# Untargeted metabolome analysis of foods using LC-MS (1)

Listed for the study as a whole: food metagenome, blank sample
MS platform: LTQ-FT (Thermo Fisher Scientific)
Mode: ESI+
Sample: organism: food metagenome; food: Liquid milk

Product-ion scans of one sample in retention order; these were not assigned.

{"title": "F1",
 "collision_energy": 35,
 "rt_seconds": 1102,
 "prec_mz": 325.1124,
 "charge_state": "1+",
 "peak_list": [[268.179,999],[269.140,814],[162.867,102],[288.911,75],[212.129,57],[144.997,31],[126.957,28],[271.071,27],[258.821,24]]}

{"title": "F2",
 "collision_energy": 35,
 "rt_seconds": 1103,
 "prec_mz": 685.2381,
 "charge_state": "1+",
 "peak_list": [[669.245,999],[489.014,492],[271.001,269],[396.460,243],[670.832,215],[342.686,185]]}

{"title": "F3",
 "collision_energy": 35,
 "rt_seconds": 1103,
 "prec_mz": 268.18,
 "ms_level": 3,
 "peak_list": [[212.142,999],[213.203,70],[251.926,57]]}

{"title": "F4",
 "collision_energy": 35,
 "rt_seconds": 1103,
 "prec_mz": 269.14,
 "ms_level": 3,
 "peak_list": [[213.049,999],[212.025,508],[253.278,60],[122.103,22]]}

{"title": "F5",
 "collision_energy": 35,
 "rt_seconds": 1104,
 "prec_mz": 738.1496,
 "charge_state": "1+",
 "peak_list": [[456.162,999],[678.573,165],[653.751,104],[198.109,102],[396.039,99],[702.250,94],[438.171,90],[720.339,57],[617.987,51],[690.224,40],[672.540,37]]}

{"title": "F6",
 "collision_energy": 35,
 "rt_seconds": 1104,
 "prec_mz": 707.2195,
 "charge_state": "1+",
 "peak_list": [[366.216,999],[365.204,832],[347.141,35],[536.871,22],[366.888,20]]}

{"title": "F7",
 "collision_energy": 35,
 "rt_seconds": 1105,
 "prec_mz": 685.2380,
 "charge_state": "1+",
 "peak_list": [[326.911,999],[589.064,592]]}

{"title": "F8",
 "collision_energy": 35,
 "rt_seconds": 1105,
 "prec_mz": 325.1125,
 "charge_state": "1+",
 "peak_list": [[269.180,999],[268.102,897],[288.876,159],[162.955,85],[212.209,63],[270.947,26]]}

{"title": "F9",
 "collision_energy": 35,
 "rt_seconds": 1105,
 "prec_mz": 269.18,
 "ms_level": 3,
 "peak_list": [[213.111,999],[253.115,175],[212.104,107],[264.578,21]]}

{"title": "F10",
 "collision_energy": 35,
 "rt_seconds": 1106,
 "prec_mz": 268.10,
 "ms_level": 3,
 "peak_list": [[212.165,999],[252.018,69]]}

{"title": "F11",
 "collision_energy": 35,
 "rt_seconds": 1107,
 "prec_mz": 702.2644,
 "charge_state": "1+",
 "peak_list": [[499.328,999],[419.614,605],[409.057,473]]}

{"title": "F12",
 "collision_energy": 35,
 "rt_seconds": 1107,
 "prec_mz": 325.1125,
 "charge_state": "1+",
 "peak_list": [[269.184,999],[268.176,758],[289.023,110],[162.979,106],[212.272,60]]}

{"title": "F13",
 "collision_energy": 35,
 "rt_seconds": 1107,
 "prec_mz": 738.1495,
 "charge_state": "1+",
 "peak_list": [[618.952,999],[397.133,243],[457.130,235],[678.951,185],[538.069,161],[456.300,152],[721.089,125],[576.914,118],[529.120,87],[567.596,76],[708.642,52],[679.998,49],[559.257,45],[568.197,35],[508.336,33],[516.769,28],[277.080,25]]}

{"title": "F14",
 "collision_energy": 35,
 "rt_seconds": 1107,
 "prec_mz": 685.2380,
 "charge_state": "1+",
 "peak_list": [[384.669,999],[651.346,638],[464.971,443],[669.049,358]]}

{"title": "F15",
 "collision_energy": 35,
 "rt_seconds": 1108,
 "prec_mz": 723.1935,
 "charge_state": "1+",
 "peak_list": [[663.930,999]]}

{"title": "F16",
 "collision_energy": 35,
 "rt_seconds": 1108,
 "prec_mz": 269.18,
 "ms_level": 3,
 "peak_list": [[213.184,999],[212.072,250],[167.005,64],[100.287,37]]}

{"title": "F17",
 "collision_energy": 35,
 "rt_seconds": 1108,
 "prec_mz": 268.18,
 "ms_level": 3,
 "peak_list": [[212.101,999]]}

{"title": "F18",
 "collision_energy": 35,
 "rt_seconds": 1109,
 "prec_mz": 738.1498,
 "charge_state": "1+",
 "peak_list": [[619.066,999],[456.121,572],[708.912,533],[577.067,330],[538.091,221],[397.282,166],[558.982,132],[457.303,129],[721.197,115],[679.228,113],[516.981,99],[348.944,93],[617.016,87],[211.084,81],[439.229,80],[469.008,69],[511.093,55],[568.122,48],[438.197,26]]}

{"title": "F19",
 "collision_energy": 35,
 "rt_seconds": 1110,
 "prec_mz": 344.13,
 "peak_list": [[325.914,999],[335.179,80],[294.923,34],[303.326,21]]}

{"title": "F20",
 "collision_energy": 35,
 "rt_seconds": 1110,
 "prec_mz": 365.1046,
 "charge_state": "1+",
 "peak_list": [[305.161,999],[347.112,884],[203.172,118],[348.275,41],[306.343,39],[245.200,29]]}

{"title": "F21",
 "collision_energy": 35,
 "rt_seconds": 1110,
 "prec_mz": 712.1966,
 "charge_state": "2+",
 "peak_list": [[739.143,999],[541.145,845],[676.308,231],[379.143,127],[693.884,110],[343.470,79],[370.124,78],[349.262,76],[667.148,45],[529.269,36],[619.368,36]]}

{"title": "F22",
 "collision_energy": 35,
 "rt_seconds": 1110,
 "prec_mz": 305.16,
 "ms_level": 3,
 "peak_list": [[245.133,999],[275.162,263],[185.005,88],[287.183,65],[142.921,45],[144.638,34]]}

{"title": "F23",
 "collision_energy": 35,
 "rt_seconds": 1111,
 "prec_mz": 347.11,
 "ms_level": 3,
 "peak_list": [[185.079,999],[203.045,363]]}

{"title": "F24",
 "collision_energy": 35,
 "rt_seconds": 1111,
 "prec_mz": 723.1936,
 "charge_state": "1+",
 "peak_list": [[506.698,999],[381.318,967],[382.147,693]]}

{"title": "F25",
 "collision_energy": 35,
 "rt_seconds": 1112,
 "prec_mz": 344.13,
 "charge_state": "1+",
 "peak_list": [[325.874,999],[298.036,236],[272.265,184],[181.145,177],[307.902,173],[163.026,121],[246.203,115],[260.158,98],[327.201,52],[167.063,50],[184.152,50],[158.978,38]]}

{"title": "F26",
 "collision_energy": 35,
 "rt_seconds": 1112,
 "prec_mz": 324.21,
 "peak_list": [[268.158,999],[212.177,32]]}

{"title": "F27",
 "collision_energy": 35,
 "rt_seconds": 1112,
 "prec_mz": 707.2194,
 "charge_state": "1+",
 "peak_list": [[691.055,999],[672.969,503],[367.219,235],[366.244,181],[529.137,174],[493.014,134],[511.063,133],[649.210,126],[589.142,109],[349.031,92],[462.747,86],[365.384,82],[655.115,61],[487.272,58],[330.886,54],[450.954,33],[547.143,21]]}

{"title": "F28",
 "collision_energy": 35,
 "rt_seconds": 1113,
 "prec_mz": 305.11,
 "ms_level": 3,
 "peak_list": [[245.068,999],[184.975,256],[274.924,60],[287.050,55],[203.203,28]]}

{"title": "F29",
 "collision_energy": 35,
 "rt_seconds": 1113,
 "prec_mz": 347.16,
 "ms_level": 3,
 "peak_list": [[185.005,999],[317.152,417],[203.053,280]]}

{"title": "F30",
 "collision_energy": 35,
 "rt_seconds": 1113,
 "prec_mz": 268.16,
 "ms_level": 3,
 "peak_list": [[212.036,999],[252.187,66]]}
